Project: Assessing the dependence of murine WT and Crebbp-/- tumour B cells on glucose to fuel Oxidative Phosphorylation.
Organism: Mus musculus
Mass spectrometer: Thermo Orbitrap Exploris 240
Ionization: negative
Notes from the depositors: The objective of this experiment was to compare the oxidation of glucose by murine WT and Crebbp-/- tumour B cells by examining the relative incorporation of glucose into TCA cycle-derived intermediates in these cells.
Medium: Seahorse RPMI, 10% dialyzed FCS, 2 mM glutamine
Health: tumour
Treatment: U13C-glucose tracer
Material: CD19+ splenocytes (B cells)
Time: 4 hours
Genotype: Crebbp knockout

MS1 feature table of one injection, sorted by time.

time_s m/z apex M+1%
910 165.973 1.7e5 -
910 484.839 1.7e5 -
910 76.198 1.5e5 -
910 697.106 1.4e5 -
910 458.826 1.2e5 -
910 86.972 1.2e5 -
910 110.216 1.1e5 -
910 768.082 1.1e5 -
910 388.887 1.1e5 -
910 78.229 8.3e4 -
911 560.316 7.1e5 -
911 838.056 7.0e5 -
911 162.956 6.5e5 -
911 310.935 6.4e5 -
911 767.413 5.5e5 -
911 704.106 4.9e5 -
911 716.788 4.8e5 -
911 772.245 4.7e5 62
911 822.753 3.6e5 -
911 207.953 3.5e5 -
911 789.780 3.2e5 -
911 760.095 3.2e5 -
911 296.919 2.9e5 -
911 115.001 2.9e5 -
911 246.898 2.8e5 -
911 485.854 2.8e5 45
911 711.433 2.7e5 -
911 226.929 2.7e5 -
911 180.926 2.6e5 -
911 895.368 2.5e5 -
911 710.117 2.4e5 -
911 644.299 2.3e5 -
911 801.428 2.2e5 -
911 682.122 2.0e5 -
911 811.761 2.0e5 -
911 73.976 1.9e5 -
911 825.394 1.8e5 -
911 328.879 1.7e5 -
911 803.069 1.7e5 -
911 522.863 1.6e5 -
